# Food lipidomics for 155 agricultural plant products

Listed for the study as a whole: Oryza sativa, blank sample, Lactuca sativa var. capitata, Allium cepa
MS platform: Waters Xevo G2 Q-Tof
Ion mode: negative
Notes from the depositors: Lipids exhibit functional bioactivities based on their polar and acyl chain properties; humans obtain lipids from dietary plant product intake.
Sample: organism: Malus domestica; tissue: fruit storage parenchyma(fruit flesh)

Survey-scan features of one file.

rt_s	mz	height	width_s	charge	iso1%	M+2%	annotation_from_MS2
306	180.840	1.1e3	9	-	-	-
307	669.459	4.8e2	4	-	-	-
308	109.040	5.8e2	7	-	-	-
308	669.442	8.3e2	2	1	30	-
308	133.009	4.8e2	3	-	-	-
309	626.548	1.2e3	2	1	38	-
309	609.556	2.2e3	4	1	40	-
310	626.542	1.0e3	2	-	-	-
310	848.583	5.3e2	3	-	-	-
310	842.595	6.2e2	3	-	-	-
310	115.004	5.9e2	5	-	-	-
311	812.563	5.3e2	3	-	-	-
311	176.845	1.2e3	6	-	-	-
311	858.623	1.9e3	6	1	52	-
312	669.452	5.5e2	13	-	-	-
312	842.584	8.2e2	3	-	-	-
314	219.844	5.3e2	2	-	-	-
316	960.607	8.4e2	3	-	-	-
316	941.646	8.5e2	5	-	-	-
317	888.675	1.1e4	5	1	53	19	C49H94NO12-
317	842.671	6.6e3	5	1	48	16	C48H92NO10-
317	905.666	6.1e3	6	1	62	18
317	878.647	4.7e3	6	1	60	53
317	1002.654	4.1e3	5	1	68	-
317	976.694	1.6e3	5	1	78	-
317	1022.517	9.6e2	5	-	-	-
317	956.664	6.7e2	5	-	-	-
317	926.704	5.1e2	3	-	-	-
318	1024.512	7.1e2	3	-	-	-
319	1045.706	1.4e3	5	-	-	-
319	940.645	1.1e3	7	-	-	-
319	1035.661	5.8e2	4	-	-	-
320	784.580	8.1e2	4	-	-	-
320	109.043	6.0e2	2	-	-	-
321	784.593	6.9e2	2	-	-	-
322	671.468	5.0e2	1	-	-	-
322	1035.655	5.1e2	2	-	-	-
324	158.977	9.2e2	5	-	-	-
324	671.455	5.5e2	2	1	32	-
324	133.014	1.6e3	10	-	-	-
325	695.461	8.3e2	1	-	-	-
326	180.841	9.0e2	10	-	-	-
326	870.662	1.6e3	3	1	38	-
326	860.640	8.4e2	4	1	48	37
327	872.652	9.5e2	3	1	47	-
327	887.649	9.1e2	4	1	57	-
327	871.671	8.0e2	4	-	-	-
327	197.809	4.8e2	2	-	-	-
327	115.003	6.6e2	3	-	-	-
328	669.455	8.1e2	3	-	-	-
329	178.842	1.8e3	55	-	-	-
329	892.672	7.3e2	1	-	-	-
330	695.472	5.2e2	3	-	-	-
330	892.660	1.0e3	1	-	-	-
330	1016.664	8.2e2	1	-	-	-
331	919.679	1.2e3	3	-	-	-
331	894.659	6.4e2	2	-	-	-
331	902.693	1.6e3	5	1	58	-
331	892.669	1.1e3	2	-	-	-
331	109.042	8.2e2	2	-	-	-
331	856.689	7.4e2	4	-	-	-
331	856.678	8.4e2	4	-	-	-
331	920.685	7.4e2	5	1	52	-
332	896.567	6.2e2	1	-	-	-
334	798.600	7.8e3	6	1	56	-	PE 40:2, C45H86NO8P [M-H]-
334	176.844	1.4e3	14	-	-	-
335	897.592	6.1e2	3	-	-	-
335	883.583	5.4e2	7	-	-	-
336	180.838	8.4e2	7	-	-	-
337	158.975	1.1e3	6	-	-	-
338	100.934	1.4e3	2	-	-	-
340	881.649	8.2e2	3	-	-	-
340	881.662	6.0e2	3	-	-	-
340	180.840	7.4e2	3	-	-	-
341	886.659	2.1e3	10	-	-	-
341	176.841	1.2e3	3	-	-	-
341	726.634	6.2e2	4	-	-	-
342	798.620	9.0e2	3	-	-	-
342	727.634	4.8e2	5	-	-	-
342	974.672	4.9e2	2	-	-	-
342	743.620	8.6e2	2	-	-	-
342	680.623	5.1e2	2	-	-	-
343	887.668	1.3e3	8	-	-	-
343	695.463	6.2e2	3	-	-	-
343	726.624	6.9e2	3	-	-	-
343	887.658	1.3e3	7	-	-	-
343	671.474	6.7e2	1	-	-	-
344	159.978	5.5e2	1	-	-	-
345	933.702	7.3e2	4	-	-	-
345	917.716	6.1e2	4	-	-	-
346	906.684	7.6e2	2	1	66	60
347	916.708	1.4e3	3	-	-	-
347	907.711	5.3e2	2	-	-	-
347	1073.743	1.1e3	4	-	-	-
348	812.620	2.5e3	5	-	-	-
348	814.634	5.2e2	4	-	-	-
350	109.039	9.6e2	1	-	-	-
350	813.624	1.8e3	4	-	-	-
351	887.661	8.1e2	3	-	-	-
354	180.839	8.1e2	8	-	-	-
